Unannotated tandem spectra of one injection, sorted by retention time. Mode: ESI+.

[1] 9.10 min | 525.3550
95.0921/4 172.1646/3 179.1698/3 201.0757/3
241.1757/3 245.1510/3 245.2314/3 249.2404/3
252.2572/4 253.1926/3 262.2523/3 299.2043/3
522.4440/3 525.3524/100

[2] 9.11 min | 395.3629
95.0809/25 125.1332/24 133.1023/28 135.1160/21
161.1332/20 167.1091/15 196.1345/20 217.1747/20
225.1490/16 265.2408/21 275.2649/17 393.2572/23
393.3108/47 395.3586/100

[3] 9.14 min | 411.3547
97.0607/14 157.0982/14 203.1610/11 229.1983/12
237.1623/16 297.2477/11 313.2924/10 335.3367/18
353.2336/9 353.3379/10 395.3750/11 409.3423/24
409.3964/16 411.3555/100

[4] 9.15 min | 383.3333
125.1220/5 127.0690/5 161.0988/5 175.1486/5
177.1258/4 177.1533/5 187.1511/5 215.1399/5
226.1332/7 247.2401/9 259.2070/5 381.2128/5
381.3340/8 383.3359/100

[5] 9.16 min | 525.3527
93.0723/6 99.1205/6 143.1060/5 181.1088/7
198.1164/7 215.1637/8 221.1526/6 250.2447/6
266.2515/7 299.2485/6 504.4792/6 522.3878/7
522.4384/6 525.3577/100

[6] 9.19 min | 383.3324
81.0657/9 93.0589/10 135.1221/8 137.1141/9
143.1140/7 175.1077/15 177.1134/8 201.0033/9
215.1766/8 313.3294/8 325.3114/8 340.3084/8
364.1768/8 383.3279/100

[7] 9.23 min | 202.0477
174.0502/15 202.0485/100

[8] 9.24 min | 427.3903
109.1001/77 137.1366/70 163.1123/73 163.1532/92
164.1586/64 167.1421/69 180.9422/65 189.1251/70
193.1933/100 203.0715/73 205.1929/71 216.1859/73
218.1940/68 243.2090/71

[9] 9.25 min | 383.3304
143.0744/46 147.0893/42 147.1191/48 213.1620/45
225.1699/35 247.2389/38 257.1941/47 271.2268/41
338.3426/100 342.2502/48 366.3175/28 381.1318/35
381.2419/41 381.3496/50

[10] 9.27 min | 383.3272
96.1158/12 133.0938/18 140.1030/18 143.1334/20
158.1011/12 163.1158/8 210.1236/8 240.0940/10
247.2391/10 272.2438/9 349.1346/8 351.3065/13
381.3338/14 383.3290/100

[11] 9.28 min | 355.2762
227.1310/11 235.1363/11 245.2098/14 337.2227/18
339.3362/9 340.2436/11 353.2151/12 353.2763/18
355.2801/100

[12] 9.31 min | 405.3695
109.0698/14 110.0248/19 139.0733/14 163.0735/32
164.0915/16 181.1227/17 209.1497/9 238.1794/9
243.2046/9 277.2858/14 322.2910/11 388.2711/11
403.3473/11 405.3708/100

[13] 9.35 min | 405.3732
90.9542/97 95.0805/82 140.0644/55 163.1419/67
173.1195/100 209.1610/56 233.1446/53 233.1752/73
237.1873/64 239.1727/52 257.2302/52 329.1730/67
340.3037/82 347.3441/48

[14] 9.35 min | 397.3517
119.0840/12 157.1008/16 161.0948/7 178.0846/9
191.1720/8 197.1221/11 213.1558/11 231.1723/9
236.2521/11 244.1623/8 261.2502/13 379.3087/10
395.3701/21 397.3479/100

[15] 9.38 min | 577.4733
95.0826/34 111.1070/29 173.0929/40 173.1178/65
177.1266/57 189.1165/49 195.1374/68 213.1260/51
265.2445/56 277.2134/100 405.3445/33 405.3754/49
575.4542/42 577.4776/48

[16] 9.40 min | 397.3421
135.0974/13 160.1100/13 165.1470/10 177.1589/19
187.1471/18 191.1420/11 200.1446/17 210.8284/11
213.1614/12 259.2592/13 325.3038/11 339.2801/14
395.3640/84 397.3408/100

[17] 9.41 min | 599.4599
105.0697/18 159.1351/14 177.1282/17 186.1288/15
227.1658/15 251.1695/19 284.7805/17 295.2279/15
297.2110/17 297.2468/34 317.1934/26 319.2256/31
447.2955/29 599.4536/100

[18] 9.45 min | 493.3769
113.0992/39 127.0800/54 155.1443/46 173.1215/51
174.1075/62 177.1245/38 199.8074/38 227.0864/38
230.0608/43 347.3621/34 381.2579/100 415.4273/48
439.3412/39 475.3895/42

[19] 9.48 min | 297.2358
95.0769/24 109.1045/19 168.1182/22 169.1569/42
171.1617/23 177.1753/26 183.1365/66 243.2130/31
251.1810/15 263.2361/27 279.1977/15 279.2389/100
280.2298/24 295.1417/22

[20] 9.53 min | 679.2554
157.0865/6 251.1250/6 251.1602/6 279.2159/6
337.1043/43 361.2034/7 365.1072/39 365.1384/100
365.6678/8 366.0173/6 366.1446/19 601.4986/7
676.5730/7 677.5352/25

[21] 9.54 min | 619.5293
117.0925/25 175.1320/16 227.1997/31 389.2436/12
527.4710/24 527.5229/11 545.4918/20 563.3577/11
601.4384/19 601.5141/100 602.5193/42 617.4630/12
617.5023/39 619.5339/82

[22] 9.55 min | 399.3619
109.0482/10 175.1430/5 190.1676/7 209.2219/8
229.1778/8 245.1782/7 246.8144/6 261.9134/5
283.2594/5 381.3595/5 381.3975/7 383.3669/6
397.3567/7 399.3618/100

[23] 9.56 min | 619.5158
101.0972/24 167.0638/18 227.2016/100 233.1746/25
245.2180/25 251.2353/18 275.2325/19 279.2297/17
527.4861/19 585.4075/19 601.5159/83 617.4500/27
617.4990/56 619.5169/69

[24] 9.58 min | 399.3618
97.0631/70 109.0655/71 111.0980/100 189.1528/49
191.1518/68 203.1804/35 234.2284/83 257.0860/74
267.1475/47 274.1327/100 329.3282/64 381.3495/61
397.3355/61 397.4199/47

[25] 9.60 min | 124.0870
124.0617/5 124.0873/100

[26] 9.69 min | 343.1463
105.0352/34 159.0624/7 163.0782/100 164.0774/15
165.0843/10 248.0157/10 282.2782/9 327.1648/10
327.2013/13 341.0508/16 341.1739/7 341.2639/8

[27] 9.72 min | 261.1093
147.1038/100 207.1423/56 243.1569/88 245.1265/82

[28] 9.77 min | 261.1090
193.0832/6 234.9047/7 259.2035/9 259.3041/3
261.1079/100

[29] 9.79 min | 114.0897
113.0740/41 113.9189/14 114.0315/20 114.0918/100
114.1464/7

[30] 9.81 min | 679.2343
190.8982/4 213.1663/4 337.1070/59 338.1064/9
338.1657/4 339.1119/5 365.0395/5 365.1364/100
366.1403/25 367.1440/5 369.2293/3 411.3786/3
675.5286/5 677.5355/8

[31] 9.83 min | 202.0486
202.0466/100 202.1483/11

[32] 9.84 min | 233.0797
232.1391/4 232.2123/7 233.0396/19 233.0776/100

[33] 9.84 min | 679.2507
109.1070/2 118.0866/2 203.0766/2 255.1463/2
337.1012/36 338.1046/8 365.1373/100 366.1436/16
368.1336/2 383.3320/3 423.3733/2 676.5210/2
677.5161/5 677.6005/2

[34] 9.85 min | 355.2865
222.0208/29 284.1744/15 331.1428/14 339.2519/13
353.2698/15 353.3219/14 355.2820/100

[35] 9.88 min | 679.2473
179.0767/1 243.0943/2 337.0460/5 337.1032/59
338.0591/2 338.1034/7 364.9877/1 365.0660/5
365.1324/100 366.0728/3 366.1373/22 367.1487/4
579.4917/1 676.5269/1

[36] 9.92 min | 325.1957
158.9613/5 190.0439/5 198.0472/5 211.0750/2
279.8976/4 307.2217/3 323.1209/8 323.1947/9
325.1967/100

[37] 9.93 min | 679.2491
151.0720/2 337.1041/48 337.9371/2 338.0635/3
338.1116/12 365.1328/100 366.0774/2 366.1316/26
367.1434/3 404.9158/3 472.8980/2 478.8466/2
608.8548/2 677.5402/2

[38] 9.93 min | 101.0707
101.0699/100 101.1078/12

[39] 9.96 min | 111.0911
84.9346/38 97.1139/10 97.9538/34 98.9635/100
99.0158/72 100.9141/13 101.9674/15 109.0003/44
109.0209/36 109.0992/10

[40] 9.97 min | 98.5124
81.9316/49 86.9850/83 87.0306/30 90.9492/63
97.0110/100

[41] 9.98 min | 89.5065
77.9991/17 87.0057/100 87.1026/2 87.1158/4

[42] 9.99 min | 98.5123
87.0058/100 96.0119/92 97.0051/42

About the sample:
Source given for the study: environmental samples
Acquired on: maXis
Study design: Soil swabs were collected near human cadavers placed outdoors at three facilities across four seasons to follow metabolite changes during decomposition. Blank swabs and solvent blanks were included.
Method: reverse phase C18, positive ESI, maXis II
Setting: temperate forest facility
Treatment: cadaver decomposition
Material: soil swab near human cadaver
Dataset: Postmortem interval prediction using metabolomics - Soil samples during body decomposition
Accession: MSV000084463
